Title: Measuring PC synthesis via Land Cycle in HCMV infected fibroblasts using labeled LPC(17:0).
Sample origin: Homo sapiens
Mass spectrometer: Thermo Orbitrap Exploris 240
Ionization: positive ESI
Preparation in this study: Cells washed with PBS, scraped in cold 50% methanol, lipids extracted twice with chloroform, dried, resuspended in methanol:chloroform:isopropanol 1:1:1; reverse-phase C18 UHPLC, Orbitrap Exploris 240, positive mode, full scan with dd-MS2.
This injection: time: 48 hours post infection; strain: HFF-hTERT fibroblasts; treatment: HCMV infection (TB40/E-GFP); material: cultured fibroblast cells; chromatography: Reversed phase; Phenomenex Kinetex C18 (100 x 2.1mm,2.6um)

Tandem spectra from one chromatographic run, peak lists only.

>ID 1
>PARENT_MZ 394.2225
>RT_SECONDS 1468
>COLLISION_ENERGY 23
#mass,RA
55.9630,0.85
81.0043,0.85
88.9785,0.90
107.8613,1.00
131.0478,0.75
166.1267,0.90
180.0517,0.86
287.7961,0.85
$$$$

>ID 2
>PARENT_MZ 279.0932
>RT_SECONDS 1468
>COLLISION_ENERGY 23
#mass,RA
92.9882,0.05
167.0663,0.04
175.7944,0.04
192.9567,0.05
228.9702,0.06
247.8254,0.04
279.0929,1.00
$$$$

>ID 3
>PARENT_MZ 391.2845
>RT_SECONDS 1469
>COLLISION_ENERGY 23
#mass,RA
89.0363,0.73
114.9515,0.74
137.9975,0.80
161.0435,0.72
228.9608,1.00
305.0426,0.86
369.3988,0.67
$$$$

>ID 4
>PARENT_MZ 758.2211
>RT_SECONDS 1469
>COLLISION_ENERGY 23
#mass,RA
80.9479,0.11
167.0555,0.12
221.0845,0.25
225.0431,0.13
239.0951,0.23
281.0504,0.47
295.1041,0.18
299.0616,1.00
341.0177,0.22
355.0698,0.56
359.0280,0.50
415.0361,0.61
429.0889,0.81
503.1077,0.63
$$$$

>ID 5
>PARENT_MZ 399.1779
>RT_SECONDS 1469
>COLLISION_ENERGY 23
#mass,RA
95.9670,0.02
143.0132,0.02
283.0148,0.02
286.0686,0.02
304.3452,0.02
311.0522,0.02
326.1263,0.02
399.1774,1.00
$$$$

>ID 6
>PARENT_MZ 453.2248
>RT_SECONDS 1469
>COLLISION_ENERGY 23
#mass,RA
51.0173,0.21
56.0297,0.22
87.9795,0.27
96.9900,0.21
128.8518,0.24
164.1123,0.21
228.9620,0.79
293.7485,0.27
427.9303,0.31
437.5344,0.24
450.3855,0.26
453.2249,1.00
$$$$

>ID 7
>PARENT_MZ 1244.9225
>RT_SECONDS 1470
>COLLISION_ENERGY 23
#mass,RA
148.8743,1.00
408.9161,0.88
538.2324,0.87
549.8784,0.97
$$$$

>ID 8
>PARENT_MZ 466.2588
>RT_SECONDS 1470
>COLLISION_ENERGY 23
#mass,RA
125.9626,0.86
212.8386,0.82
329.1355,0.83
376.3814,1.00
$$$$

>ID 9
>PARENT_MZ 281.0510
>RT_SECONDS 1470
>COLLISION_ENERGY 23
#mass,RA
61.4231,0.46
80.8280,0.44
114.1073,0.43
129.2976,0.42
140.7321,0.46
159.7863,0.51
163.2208,0.49
189.5018,0.46
202.0895,0.96
256.3490,0.51
281.0508,1.00
$$$$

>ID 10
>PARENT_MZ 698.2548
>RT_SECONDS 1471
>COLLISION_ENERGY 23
#mass,RA
81.9168,0.66
97.0331,0.64
171.1760,0.62
228.9680,0.66
299.2407,0.73
365.3470,0.75
369.1221,1.00
424.4998,0.74
$$$$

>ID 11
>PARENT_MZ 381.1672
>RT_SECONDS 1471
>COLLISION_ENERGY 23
#mass,RA
51.5750,0.06
59.2094,0.05
60.8497,0.07
69.7487,0.07
90.7176,0.06
94.1971,0.07
142.9672,0.06
236.6228,0.06
381.1670,1.00
$$$$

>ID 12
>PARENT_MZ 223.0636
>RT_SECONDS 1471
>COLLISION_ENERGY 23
#mass,RA
58.1115,0.18
82.4670,0.26
91.7613,0.21
92.2371,0.20
92.8646,0.18
119.6796,0.23
151.4871,0.22
153.2493,0.19
223.0634,1.00
$$$$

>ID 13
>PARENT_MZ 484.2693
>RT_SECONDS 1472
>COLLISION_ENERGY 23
#mass,RA
57.6447,0.38
77.1228,0.41
86.1349,0.40
101.2127,0.44
124.6408,0.38
139.9982,0.45
347.9871,0.41
380.6190,0.47
484.2750,1.00
$$$$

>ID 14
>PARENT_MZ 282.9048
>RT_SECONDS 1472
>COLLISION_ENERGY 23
#mass,RA
55.0586,0.44
185.9633,0.44
209.1134,0.40
228.9643,1.00
$$$$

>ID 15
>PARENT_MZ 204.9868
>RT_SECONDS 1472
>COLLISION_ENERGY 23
#mass,RA
47.0124,0.11
56.0453,0.10
88.9783,0.20
204.9868,1.00
$$$$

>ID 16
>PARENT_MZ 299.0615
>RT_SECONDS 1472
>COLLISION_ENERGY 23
#mass,RA
118.1606,0.86
186.0608,0.83
225.1275,1.00
278.9781,0.86
299.0616,0.94
$$$$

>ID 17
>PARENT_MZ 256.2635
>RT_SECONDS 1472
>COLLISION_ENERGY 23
#mass,RA
55.0438,0.01
256.2633,1.00
$$$$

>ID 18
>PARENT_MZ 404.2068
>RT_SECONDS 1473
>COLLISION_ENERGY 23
#mass,RA
55.8242,0.55
56.1447,0.52
69.0534,0.57
94.6667,0.52
146.7712,0.60
147.3414,0.61
147.5006,0.58
202.0895,1.00
367.8188,0.54
$$$$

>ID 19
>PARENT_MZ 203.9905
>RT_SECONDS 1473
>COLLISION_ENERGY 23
#mass,RA
53.0713,0.27
78.9467,0.25
80.0597,0.21
88.9783,0.23
94.9074,0.25
122.9063,0.23
151.1707,0.22
203.9907,1.00
$$$$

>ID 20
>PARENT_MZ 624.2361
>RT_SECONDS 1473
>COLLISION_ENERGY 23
#mass,RA
111.7479,0.75
131.4169,0.83
151.6649,0.82
172.2123,0.78
221.6827,0.98
309.5857,1.00
344.0923,0.85
398.8739,0.84
$$$$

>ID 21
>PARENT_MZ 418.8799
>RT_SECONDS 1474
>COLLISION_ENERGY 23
#mass,RA
58.0542,0.84
67.9955,0.95
80.8897,1.00
90.9010,0.93
98.1174,0.88
398.7375,1.00
$$$$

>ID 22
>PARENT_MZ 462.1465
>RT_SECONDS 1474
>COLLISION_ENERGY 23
#mass,RA
59.0402,0.98
77.0875,0.86
134.1428,0.83
221.2206,0.87
232.9435,1.00
$$$$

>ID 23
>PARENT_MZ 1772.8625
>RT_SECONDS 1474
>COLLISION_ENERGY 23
#mass,RA
154.9617,0.46
163.5821,0.38
228.9721,1.00
264.2352,0.35
307.4911,0.39
369.5609,0.37
624.3132,0.50
768.2400,0.42
$$$$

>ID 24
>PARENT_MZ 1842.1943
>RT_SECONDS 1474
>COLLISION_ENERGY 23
#mass,RA
191.5836,0.20
203.5029,0.16
228.9664,1.00
234.1611,0.19
341.7880,0.19
399.0680,0.19
486.6532,0.17
567.9401,0.21
620.8645,0.17
970.6855,0.19
1491.0261,0.22
$$$$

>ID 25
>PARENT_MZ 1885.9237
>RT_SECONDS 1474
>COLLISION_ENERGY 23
#mass,RA
160.0614,0.69
202.0894,1.00
242.0928,0.63
342.9411,0.60
348.6586,0.66
440.5374,0.71
469.5049,0.64
517.9877,0.60
729.2504,0.57
$$$$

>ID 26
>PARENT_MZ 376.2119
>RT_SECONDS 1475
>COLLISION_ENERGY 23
#mass,RA
50.9762,0.82
54.0566,0.88
70.0379,0.89
82.0299,0.94
83.9751,0.95
114.8929,1.00
126.9075,0.92
141.0214,0.94
171.2005,0.92
213.2267,0.80
319.3371,0.92
376.2142,0.99
$$$$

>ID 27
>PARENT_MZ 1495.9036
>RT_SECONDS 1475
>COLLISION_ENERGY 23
#mass,RA
202.0893,0.33
228.9657,1.00
497.9218,0.20
1222.4861,0.18
$$$$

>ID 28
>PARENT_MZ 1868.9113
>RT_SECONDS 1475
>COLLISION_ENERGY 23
#mass,RA
171.9276,0.52
175.8981,0.50
186.0049,0.52
202.0893,1.00
358.0352,0.50
397.5640,0.56
400.0529,0.67
422.5941,0.50
492.3479,0.50
$$$$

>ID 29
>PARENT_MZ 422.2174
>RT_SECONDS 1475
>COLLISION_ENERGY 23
#mass,RA
62.9964,0.21
81.9049,0.19
87.1128,0.20
202.0778,1.00
206.0268,0.21
255.0582,0.20
$$$$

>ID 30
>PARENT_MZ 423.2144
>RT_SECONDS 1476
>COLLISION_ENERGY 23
#mass,RA
50.0499,0.05
56.9916,0.05
81.9971,0.06
140.0579,0.06
202.0778,0.31
267.7773,0.05
423.2138,1.00
$$$$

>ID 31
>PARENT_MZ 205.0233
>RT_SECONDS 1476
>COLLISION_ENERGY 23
#mass,RA
50.0271,0.09
81.0850,0.10
88.9784,0.16
98.9413,0.09
111.8857,0.09
135.9292,0.09
202.0775,0.51
205.0231,1.00
$$$$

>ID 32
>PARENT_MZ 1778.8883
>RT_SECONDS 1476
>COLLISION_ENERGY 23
#mass,RA
178.3879,0.23
202.0782,1.00
210.8753,0.30
212.5448,0.25
228.9677,0.32
583.3446,0.30
732.6168,0.27
922.3525,0.27
$$$$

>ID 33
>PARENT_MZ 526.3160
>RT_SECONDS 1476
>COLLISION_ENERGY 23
#mass,RA
64.0914,0.17
97.1352,0.17
202.0775,1.00
203.0827,0.20
226.1884,0.17
358.6855,0.21
$$$$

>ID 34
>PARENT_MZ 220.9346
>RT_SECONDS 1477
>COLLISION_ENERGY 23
#mass,RA
60.0601,0.16
90.9768,0.79
91.0488,0.18
97.1274,0.18
100.8853,0.18
116.0253,0.21
147.9376,0.18
202.0776,1.00
$$$$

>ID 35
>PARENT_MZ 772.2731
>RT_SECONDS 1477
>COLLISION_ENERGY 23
#mass,RA
87.0516,0.18
88.9782,0.20
103.0139,0.17
107.9666,0.15
202.0780,1.00
228.9633,0.19
239.0956,0.15
632.4116,0.16
$$$$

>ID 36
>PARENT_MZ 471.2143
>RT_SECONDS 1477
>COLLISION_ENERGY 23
#mass,RA
63.9658,0.13
69.0598,0.15
99.9918,0.18
183.0067,0.13
190.8987,0.13
202.0781,0.70
223.0681,0.15
233.9760,0.15
471.2140,1.00
$$$$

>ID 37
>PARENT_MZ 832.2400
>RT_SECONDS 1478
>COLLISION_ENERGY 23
#mass,RA
97.0694,0.09
136.8444,0.10
202.0779,0.45
221.0848,0.15
239.0954,0.09
264.9251,0.09
281.0523,0.18
295.1056,0.09
299.0628,0.30
308.0188,0.10
355.0699,1.00
409.4362,0.09
498.0654,0.09
503.1062,0.14
$$$$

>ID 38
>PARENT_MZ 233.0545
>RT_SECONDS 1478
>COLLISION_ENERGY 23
#mass,RA
86.9639,0.17
165.0214,0.18
198.1521,0.18
202.0775,0.92
228.9634,0.25
233.0536,1.00
$$$$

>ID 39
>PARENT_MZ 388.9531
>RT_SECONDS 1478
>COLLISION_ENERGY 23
#mass,RA
101.0243,0.19
152.9184,0.20
202.0780,1.00
245.7406,0.18
$$$$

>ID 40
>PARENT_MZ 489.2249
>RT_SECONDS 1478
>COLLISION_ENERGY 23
#mass,RA
66.0025,0.05
130.1038,0.05
258.8825,0.05
314.7716,0.05
489.2249,1.00
$$$$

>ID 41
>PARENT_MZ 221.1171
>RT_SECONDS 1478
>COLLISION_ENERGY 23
#mass,RA
50.9111,0.04
54.9806,0.04
56.0386,0.05
68.9619,0.04
82.0137,0.05
90.9767,0.26
156.8778,0.04
172.8107,0.04
180.0328,0.04
183.9719,0.04
186.8840,0.04
221.1172,1.00
$$$$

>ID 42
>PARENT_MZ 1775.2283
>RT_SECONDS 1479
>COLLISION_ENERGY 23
#mass,RA
189.4018,0.46
202.0896,1.00
303.2264,0.54
362.9954,0.45
849.2903,0.48
$$$$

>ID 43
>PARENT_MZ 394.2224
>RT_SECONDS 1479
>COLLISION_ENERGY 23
#mass,RA
63.9527,1.00
71.9250,0.80
88.9784,0.97
388.6990,0.90
$$$$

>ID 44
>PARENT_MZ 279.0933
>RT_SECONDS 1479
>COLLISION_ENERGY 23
#mass,RA
148.0106,0.04
240.1264,0.04
266.0280,0.05
276.8484,0.06
279.0931,1.00
$$$$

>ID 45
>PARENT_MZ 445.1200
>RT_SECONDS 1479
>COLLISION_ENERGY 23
#mass,RA
51.0460,0.82
52.4265,0.80
52.7343,0.71
55.6222,0.72
72.6932,0.86
85.9941,0.86
89.9504,0.90
92.2443,0.83
97.7788,0.79
104.1582,0.91
315.4911,1.00
$$$$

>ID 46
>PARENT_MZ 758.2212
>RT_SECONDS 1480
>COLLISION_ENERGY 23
#mass,RA
149.0452,0.09
167.0556,0.11
221.0842,0.25
225.0433,0.07
239.0953,0.18
281.0504,0.29
295.1025,0.07
299.0616,1.00
341.0175,0.10
355.0704,0.44
359.0278,0.42
415.0359,0.39
429.0886,0.53
503.1066,0.54
$$$$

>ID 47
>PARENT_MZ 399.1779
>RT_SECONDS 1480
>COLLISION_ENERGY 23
#mass,RA
50.0112,0.02
89.0156,0.02
112.8941,0.02
118.1131,0.02
200.1395,0.02
253.0247,0.02
299.6795,0.02
369.4008,0.03
399.1778,1.00
$$$$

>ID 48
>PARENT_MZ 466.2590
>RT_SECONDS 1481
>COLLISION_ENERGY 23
#mass,RA
87.9478,0.27
198.8893,0.22
228.9698,1.00
232.9747,0.26
397.3864,0.24
$$$$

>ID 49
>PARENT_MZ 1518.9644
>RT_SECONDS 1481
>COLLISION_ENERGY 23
#mass,RA
228.9602,1.00
252.7002,0.28
294.7731,0.26
337.6201,0.29
354.7403,0.30
441.1655,0.31
1367.6393,0.30
1419.3878,0.42
$$$$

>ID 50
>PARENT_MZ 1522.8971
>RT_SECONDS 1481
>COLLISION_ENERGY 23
#mass,RA
163.7119,0.64
199.2251,0.73
204.7272,0.78
252.6015,0.67
290.9998,0.70
346.4212,0.75
428.8627,0.65
715.7148,0.74
952.8532,0.75
1174.2679,1.00
$$$$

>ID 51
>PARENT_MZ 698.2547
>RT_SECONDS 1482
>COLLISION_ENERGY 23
#mass,RA
88.9784,0.76
157.9422,0.63
239.0946,1.00
502.6121,0.65
634.9121,0.78
$$$$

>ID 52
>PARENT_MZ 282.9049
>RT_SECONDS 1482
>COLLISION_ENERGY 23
#mass,RA
55.0855,0.84
62.0699,0.87
94.0904,1.00
$$$$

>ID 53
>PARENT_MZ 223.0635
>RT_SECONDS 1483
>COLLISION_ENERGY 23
#mass,RA
202.0894,0.44
223.0630,1.00
$$$$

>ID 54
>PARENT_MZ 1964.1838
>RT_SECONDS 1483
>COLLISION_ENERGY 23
#mass,RA
150.1944,0.46
202.0893,1.00
225.8039,0.51
304.3104,0.44
408.0855,0.56
490.4720,0.49
706.9987,0.65
798.5715,0.54
1233.2042,0.53
$$$$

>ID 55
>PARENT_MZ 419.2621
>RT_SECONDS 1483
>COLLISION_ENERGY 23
#mass,RA
88.9779,0.48
188.9285,0.37
228.9575,0.60
228.9722,1.00
$$$$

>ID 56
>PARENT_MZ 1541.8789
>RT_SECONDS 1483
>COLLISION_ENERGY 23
#mass,RA
202.0894,1.00
204.1232,0.66
222.4277,0.68
266.6703,0.58
280.2977,0.63
389.7677,0.62
$$$$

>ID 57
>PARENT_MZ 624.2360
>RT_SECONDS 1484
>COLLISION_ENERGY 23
#mass,RA
216.0794,0.90
335.2375,0.93
455.7200,0.91
494.3428,1.00
503.9355,0.99
$$$$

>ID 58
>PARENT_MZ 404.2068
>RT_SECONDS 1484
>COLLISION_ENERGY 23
#mass,RA
134.8424,1.00
164.1808,0.93
167.8624,0.86
319.9407,0.99
$$$$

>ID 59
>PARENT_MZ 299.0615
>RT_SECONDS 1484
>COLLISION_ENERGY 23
#mass,RA
77.0344,0.65
80.9578,0.55
167.0987,0.50
168.8315,0.54
208.8318,0.56
225.1277,1.00
236.2532,0.54
263.9589,0.55
270.2465,0.55
$$$$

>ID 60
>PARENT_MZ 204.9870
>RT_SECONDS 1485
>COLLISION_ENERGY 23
#mass,RA
88.9781,0.16
93.9326,0.13
149.9142,0.11
204.9868,1.00
$$$$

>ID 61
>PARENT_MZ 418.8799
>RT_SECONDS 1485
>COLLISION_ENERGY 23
#mass,RA
91.8966,0.54
202.0896,1.00
221.2018,0.63
409.6871,0.55
$$$$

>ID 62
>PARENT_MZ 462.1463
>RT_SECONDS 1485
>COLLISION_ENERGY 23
#mass,RA
108.9774,1.00
141.8581,0.94
268.2538,0.92
388.6946,0.89
430.4203,0.98
441.0114,0.95
$$$$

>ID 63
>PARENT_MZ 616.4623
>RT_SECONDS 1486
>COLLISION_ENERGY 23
#mass,RA
281.9599,0.90
369.0458,0.97
417.9481,1.00
419.4090,0.90
445.2094,0.90
$$$$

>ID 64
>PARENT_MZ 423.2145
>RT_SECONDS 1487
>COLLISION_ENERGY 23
#mass,RA
96.1100,0.07
171.1779,0.07
174.9807,0.06
188.7795,0.06
202.0895,0.11
382.6963,0.06
423.2139,1.00
$$$$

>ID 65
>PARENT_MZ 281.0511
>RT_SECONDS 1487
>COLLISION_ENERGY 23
#mass,RA
97.0842,0.33
139.9574,0.32
163.1465,0.38
172.0279,0.43
228.9630,0.49
260.0515,0.37
281.0516,1.00
$$$$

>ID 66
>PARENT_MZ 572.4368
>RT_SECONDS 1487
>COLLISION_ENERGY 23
#mass,RA
71.0095,0.59
143.0554,0.69
202.0894,1.00
215.0537,0.59
227.1943,0.57
228.9695,0.86
457.7210,0.72
555.4034,0.79
$$$$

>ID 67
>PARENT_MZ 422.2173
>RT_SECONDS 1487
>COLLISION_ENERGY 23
#mass,RA
70.9341,1.00
131.1312,1.00
150.1755,0.85
362.8966,0.90
$$$$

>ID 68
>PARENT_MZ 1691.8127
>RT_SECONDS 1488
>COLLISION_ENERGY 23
#mass,RA
156.0919,0.61
157.3928,0.51
224.2302,0.57
225.0420,0.51
227.1438,0.68
228.9691,1.00
292.5686,0.66
315.0224,0.60
338.4012,0.58
620.8564,0.51
870.6306,0.58
1424.7141,0.58
$$$$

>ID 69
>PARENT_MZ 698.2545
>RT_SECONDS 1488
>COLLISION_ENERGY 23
#mass,RA
115.9626,0.96
198.9571,1.00
251.0515,0.95
407.4634,1.00
526.2823,0.93
690.7746,0.95
$$$$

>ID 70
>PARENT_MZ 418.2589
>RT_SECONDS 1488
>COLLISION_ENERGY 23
#mass,RA
88.9782,0.65
163.0968,0.67
228.9634,1.00
262.9294,0.70
$$$$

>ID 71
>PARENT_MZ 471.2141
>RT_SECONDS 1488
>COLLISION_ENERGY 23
#mass,RA
65.9206,0.13
98.1129,0.13
228.9644,0.22
277.9001,0.14
471.2130,1.00
$$$$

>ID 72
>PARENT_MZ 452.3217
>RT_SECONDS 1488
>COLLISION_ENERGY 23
#mass,RA
84.9099,0.43
88.9784,0.53
96.0443,0.58
161.1766,0.45
228.9582,1.00
228.9730,1.00
377.1181,0.45
$$$$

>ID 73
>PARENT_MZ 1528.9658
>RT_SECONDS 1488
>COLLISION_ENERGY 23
#mass,RA
155.4386,0.75
160.4616,0.90
221.9945,0.78
995.1232,0.79
1109.2052,0.80
1114.7985,0.86
1193.7452,1.00
$$$$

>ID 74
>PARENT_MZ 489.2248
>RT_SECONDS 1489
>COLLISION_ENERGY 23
#mass,RA
88.9784,0.08
94.8954,0.05
107.1471,0.05
164.8839,0.05
202.0894,0.09
211.0554,0.05
213.8089,0.04
230.8541,0.05
278.9895,0.05
429.5288,0.06
445.8340,0.06
489.2249,1.00
$$$$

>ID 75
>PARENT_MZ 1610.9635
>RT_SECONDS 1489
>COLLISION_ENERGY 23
#mass,RA
155.2216,0.64
228.9656,1.00
274.4321,0.81
274.9599,0.77
296.5124,0.65
503.4848,0.86
$$$$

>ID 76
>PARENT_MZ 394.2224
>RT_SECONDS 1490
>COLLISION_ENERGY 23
#mass,RA
79.0253,0.50
112.1446,0.51
149.9023,0.53
206.7905,0.65
228.9690,1.00
$$$$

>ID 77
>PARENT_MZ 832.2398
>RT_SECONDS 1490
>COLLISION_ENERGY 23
#mass,RA
88.9782,0.10
148.8905,0.10
155.1092,0.10
202.0894,0.15
221.0843,0.15
281.0524,0.17
299.0623,0.21
335.1216,0.11
355.0698,1.00
364.4445,0.12
370.8395,0.10
415.0341,0.17
429.0879,0.21
738.8737,0.11
$$$$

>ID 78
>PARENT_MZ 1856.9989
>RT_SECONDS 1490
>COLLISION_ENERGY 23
#mass,RA
154.7076,1.00
183.6331,0.86
250.2157,0.77
294.1728,0.91
296.3239,0.86
547.4041,0.92
807.0112,0.82
925.4572,0.95
1507.0281,0.88
$$$$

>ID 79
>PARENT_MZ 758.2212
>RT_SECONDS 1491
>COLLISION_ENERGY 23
#mass,RA
149.0453,0.19
202.0892,0.09
221.0849,0.16
239.0952,0.23
281.0510,0.46
295.1035,0.08
299.0616,1.00
310.3849,0.08
341.0180,0.11
355.0700,0.47
359.0291,0.37
415.0364,0.40
429.0876,0.47
503.1078,0.60
$$$$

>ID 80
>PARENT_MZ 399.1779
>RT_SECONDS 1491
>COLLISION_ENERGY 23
#mass,RA
126.0937,0.02
142.1338,0.02
228.9583,0.03
228.9706,0.04
399.1777,1.00
$$$$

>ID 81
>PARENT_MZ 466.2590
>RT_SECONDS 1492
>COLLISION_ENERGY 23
#mass,RA
60.2421,0.13
82.4256,0.13
88.9784,0.19
89.7231,0.13
202.0779,1.00
232.3171,0.16
$$$$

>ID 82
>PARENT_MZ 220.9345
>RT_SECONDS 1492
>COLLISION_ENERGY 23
#mass,RA
90.9768,1.00
107.9110,0.17
174.2211,0.17
193.1464,0.15
202.0780,0.67
217.9180,0.15
$$$$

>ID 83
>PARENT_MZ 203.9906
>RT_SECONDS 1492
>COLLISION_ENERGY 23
#mass,RA
48.9933,0.18
54.9527,0.16
64.9954,0.15
91.8861,0.15
94.0990,0.17
126.8323,0.16
174.8347,0.17
202.0776,0.95
203.9906,1.00
$$$$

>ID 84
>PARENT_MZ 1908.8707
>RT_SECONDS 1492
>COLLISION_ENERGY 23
#mass,RA
152.1989,0.23
202.0780,0.97
228.9556,0.48
228.9708,1.00
299.5754,0.23
357.7794,0.24
386.1893,0.23
432.3820,0.25
545.8046,0.25
824.7975,0.27
868.2258,0.26
1196.2273,0.23
1487.8978,0.25
1708.3427,0.29
$$$$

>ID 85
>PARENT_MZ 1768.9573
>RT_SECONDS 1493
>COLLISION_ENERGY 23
#mass,RA
168.1691,0.21
202.0778,1.00
241.0623,0.25
369.5827,0.20
601.4820,0.21
609.9763,0.19
709.6534,0.22
761.5983,0.20
864.1796,0.24
879.9913,0.23
975.4027,0.22
1156.6174,0.22
1216.9857,0.19
1654.8541,0.31
$$$$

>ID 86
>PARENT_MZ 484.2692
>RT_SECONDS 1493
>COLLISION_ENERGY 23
#mass,RA
202.0780,1.00
228.0703,0.15
303.9632,0.16
437.4305,0.15
466.0139,0.16
484.2758,0.21
$$$$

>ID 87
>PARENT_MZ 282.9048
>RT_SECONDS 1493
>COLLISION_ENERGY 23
#mass,RA
195.8232,0.18
202.0778,1.00
$$$$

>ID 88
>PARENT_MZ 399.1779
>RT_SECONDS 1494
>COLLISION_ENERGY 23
#mass,RA
51.0276,0.49
63.0733,0.51
92.1266,0.50
185.0105,0.51
202.0895,1.00
203.7681,0.45
238.0578,0.50
361.8965,0.53
$$$$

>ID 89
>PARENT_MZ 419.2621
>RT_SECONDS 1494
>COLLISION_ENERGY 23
#mass,RA
125.0755,0.35
137.8765,0.31
228.9664,1.00
387.4124,0.37
$$$$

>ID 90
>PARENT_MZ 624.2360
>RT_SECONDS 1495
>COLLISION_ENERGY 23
#mass,RA
72.0522,0.70
72.9337,0.77
91.0684,0.89
121.0118,0.77
133.1241,0.79
144.1452,0.76
230.0538,0.70
537.0823,1.00
$$$$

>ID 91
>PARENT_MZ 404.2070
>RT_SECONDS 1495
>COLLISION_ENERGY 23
#mass,RA
97.8896,0.36
137.0196,0.37
202.2346,0.39
228.9592,0.73
228.9741,1.00
291.7539,0.38
$$$$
